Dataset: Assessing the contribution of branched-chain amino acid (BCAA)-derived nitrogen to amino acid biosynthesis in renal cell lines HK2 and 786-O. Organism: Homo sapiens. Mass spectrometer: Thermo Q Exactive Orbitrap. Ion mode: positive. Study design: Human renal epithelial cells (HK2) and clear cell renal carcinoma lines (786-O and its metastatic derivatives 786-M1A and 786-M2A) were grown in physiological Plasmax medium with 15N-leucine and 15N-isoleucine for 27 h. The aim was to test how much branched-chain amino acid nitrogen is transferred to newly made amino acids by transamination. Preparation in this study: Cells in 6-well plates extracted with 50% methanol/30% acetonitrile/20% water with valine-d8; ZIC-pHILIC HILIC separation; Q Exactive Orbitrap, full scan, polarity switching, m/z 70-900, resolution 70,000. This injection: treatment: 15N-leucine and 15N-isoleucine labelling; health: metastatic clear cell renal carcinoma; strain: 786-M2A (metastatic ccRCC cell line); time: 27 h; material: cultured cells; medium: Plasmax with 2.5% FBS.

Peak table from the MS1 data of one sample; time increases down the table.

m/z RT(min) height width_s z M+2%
284.133 5.76 9.8e4 15 - -
135.101 5.78 1.0e6 49 - -
126.121 5.78 3.5e5 5 - -
444.086 5.78 2.6e5 23 - -
162.050 5.78 1.9e5 23 - -
170.099 5.81 3.0e5 22 - -
127.133 5.81 2.9e5 18 - -
126.176 5.81 2.0e5 18 - -
168.166 5.81 1.9e5 16 - -
404.299 5.81 1.6e5 15 - -
139.050 5.81 1.6e5 11 - -
117.067 5.81 1.6e5 5 - -
228.122 5.81 1.4e5 18 - -
302.146 5.81 1.3e5 82 - -
126.127 5.81 1.3e5 18 - -
109.065 5.81 1.2e5 9 - -
254.993 5.81 1.1e5 77 - -
142.086 5.81 9.4e4 80 - -
236.149 5.81 9.3e4 52 - -
230.139 5.81 9.1e4 36 - -
127.111 5.81 9.0e4 8 - -
260.185 5.81 8.7e4 35 - -
137.058 5.81 8.6e4 17 - -
356.217 5.83 8.4e5 20 1 -
128.140 5.83 6.6e5 19 - -
126.141 5.83 6.1e5 22 - -
193.094 5.83 2.4e5 39 - -
260.221 5.83 2.1e5 32 - -
306.180 5.83 1.9e5 82 - -
212.081 5.83 1.1e5 32 - -
425.364 5.83 9.7e4 9 - -
126.131 5.85 5.7e5 16 - -
126.098 5.85 2.0e5 16 - -
462.145 5.85 9.2e4 16 - -
366.283 5.85 9.1e4 16 - -
454.133 5.87 3.5e5 20 - -
79.124 5.87 2.7e5 18 - -
131.162 5.87 2.4e5 20 - -
342.201 5.87 1.5e5 23 - -
388.226 5.87 1.4e5 82 - -
456.130 5.87 1.3e5 11 - -
438.304 5.87 1.1e5 11 - -
261.120 5.89 9.7e5 151 1 -
88.075 5.89 6.4e5 19 - -
452.136 5.89 3.8e5 20 - -
103.124 5.89 2.1e5 19 - -
118.073 5.89 1.8e5 9 - -
412.350 5.89 1.7e5 24 - -
508.345 5.89 1.1e5 13 - -
118.100 5.89 1.1e5 6 - -
322.188 5.89 8.6e4 9 - -
111.117 5.91 9.9e5 16 - -
244.094 5.91 9.1e5 47 1 -
98.984 5.91 6.1e5 27 - -
193.133 5.91 1.7e5 96 - -
198.112 5.91 1.3e5 91 - -
399.211 5.91 1.1e5 11 - -
175.057 5.93 3.7e5 11 - -
126.174 5.93 1.7e5 18 - -
235.153 5.93 1.4e5 9 - -
245.149 5.93 1.3e5 9 - -
210.169 5.93 1.3e5 6 - -
337.223 5.93 1.2e5 18 - -
172.152 5.93 9.8e4 11 - -
226.179 5.93 9.7e4 36 - -
143.106 5.93 8.6e4 5 - -
288.252 5.95 1.1e6 107 1 -
212.105 5.95 2.7e5 40 - -
126.097 5.95 1.7e5 8 - -
204.113 5.95 9.9e4 8 - -
126.147 5.95 9.3e4 9 - -
260.127 5.95 9.1e4 23 - -
212.009 5.95 8.5e4 11 - -
126.121 5.97 3.6e5 13 - -
126.153 5.97 2.3e5 11 - -
392.286 5.97 1.6e5 37 - -
150.037 5.97 1.2e5 9 - -
306.253 5.97 9.3e4 13 - -
212.085 5.99 2.8e5 25 - -
212.108 5.99 1.1e5 14 - -
166.143 5.99 1.0e5 9 - -
238.164 5.99 8.6e4 8 - -
658.507 6.01 9.2e4 9 - -
109.076 6.01 8.6e4 9 - -
452.393 6.04 2.5e5 30 - -
298.096 6.04 1.8e5 28 - -
240.170 6.04 1.8e5 95 - -
251.175 6.04 1.7e5 75 - -
212.127 6.04 1.5e5 13 - -
101.107 6.06 1.7e5 6 - -
270.147 6.06 1.5e5 6 - -
97.039 6.06 1.4e5 8 - -
99.055 6.08 2.7e5 104 - -
80.948 6.08 2.5e5 16 - -
383.216 6.08 1.1e5 15 - -
107.070 6.10 2.6e5 16 - -
116.053 6.12 5.5e5 6 - -
114.128 6.12 2.7e5 24 - -
88.112 6.12 2.4e5 79 - -
192.074 6.12 2.1e5 13 - -
210.169 6.12 1.3e5 9 - -
116.055 6.14 8.0e5 10 - -
446.065 6.14 2.4e5 13 - -
98.984 6.16 5.6e5 9 - -
108.080 6.18 1.9e5 24 - -
117.033 6.18 1.4e5 14 - -
403.315 6.18 1.0e5 7 - -
506.346 6.20 2.4e5 6 - -
444.067 6.22 8.5e5 24 - -
98.984 6.22 4.5e5 5 - -
250.050 6.22 3.4e5 24 - -
297.079 6.24 3.5e5 10 - -
117.080 6.24 3.4e5 18 - -
570.455 6.24 2.6e5 13 - -
512.414 6.24 2.5e5 70 - -
117.055 6.24 2.4e5 11 - -
98.060 6.24 2.3e5 24 - -
82.052 6.24 2.3e5 13 - -
254.112 6.24 1.2e5 18 - -
232.130 6.26 4.6e5 15 - -
158.100 6.26 4.1e5 20 - -
329.153 6.26 3.0e5 19 - -
355.037 6.26 1.2e5 16 - -
185.128 6.26 8.8e4 11 - -
309.147 6.29 1.2e6 23 1 -
222.169 6.29 2.7e5 8 - -
116.034 6.31 9.7e5 11 - -
253.115 6.31 6.2e5 19 - -
328.154 6.31 4.5e5 20 - -
90.091 6.31 3.9e5 21 - -
117.060 6.31 3.2e5 24 - -
81.044 6.31 2.5e5 20 - -
252.159 6.31 1.2e5 19 - -
540.445 6.31 1.1e5 10 - -
442.070 6.33 7.7e5 28 - -
562.408 6.33 1.0e5 9 - -
306.180 6.35 1.8e5 15 - -
272.024 6.35 1.2e5 13 - -
328.161 6.37 5.6e5 25 - -
333.055 6.37 4.2e5 18 - -
217.992 6.37 2.6e5 9 - -
232.136 6.37 2.6e5 19 - -
154.026 6.37 2.4e5 6 - -
177.054 6.37 1.9e5 21 - -
139.018 6.37 1.2e5 8 - -
195.044 6.37 1.1e5 23 - -
116.086 6.39 1.1e6 7 - -
158.094 6.39 4.6e5 25 - -
282.119 6.39 2.7e5 14 - -
253.969 6.41 2.0e5 5 - -
275.951 6.43 3.1e5 15 - -
496.419 6.43 2.7e5 9 - -
123.055 6.43 2.6e5 19 - -
526.429 6.45 3.3e5 37 - -
117.102 6.45 2.3e5 31 - -
292.034 6.45 1.8e5 13 - -
89.059 6.45 1.8e5 11 - -
86.060 6.47 2.7e5 21 - -
88.112 6.47 2.7e5 11 - -
108.080 6.47 2.1e5 6 - -
99.055 6.47 1.9e5 29 - -
98.984 6.50 5.6e5 5 - -
206.101 6.50 2.6e5 9 - -
277.948 6.50 1.9e5 18 - -
400.243 6.50 1.9e5 23 - -
251.174 6.50 1.8e5 7 - -
88.075 6.52 6.4e5 28 - -
116.079 6.52 5.3e5 7 - -
113.107 6.52 3.4e5 16 - -
80.948 6.52 3.1e5 19 - -
212.104 6.52 2.4e5 25 - -
125.090 6.52 2.3e5 20 - -
198.861 6.52 1.8e5 12 - -
188.070 6.52 1.6e5 11 - -
170.096 6.52 1.4e5 23 - -
116.038 6.54 5.2e5 7 - -
239.148 6.54 2.0e5 28 - -
158.081 6.54 1.9e5 19 - -
237.195 6.54 1.5e5 15 - -
256.820 6.54 1.5e5 10 - -
198.185 6.54 1.5e5 7 - -
155.046 6.54 1.5e5 28 - -
89.071 6.56 1.6e5 6 - -
116.105 6.58 5.5e5 11 - -
174.991 6.58 1.8e5 18 - -
236.112 6.58 1.6e5 40 - -
262.143 6.58 1.6e5 16 - -
185.128 6.58 1.6e5 24 - -
125.070 6.58 1.5e5 34 - -
247.166 6.58 1.5e5 16 - -
128.143 6.58 1.5e5 18 - -
151.032 6.58 1.4e5 10 - -
264.158 6.58 1.2e5 23 - -
114.066 6.58 1.2e5 23 - -
97.039 6.58 1.1e5 36 - -
105.074 6.58 1.1e5 19 - -
212.105 6.60 2.6e5 28 - -
212.086 6.60 2.5e5 18 - -
87.044 6.60 1.9e5 9 - -
116.107 6.60 1.8e5 5 - -
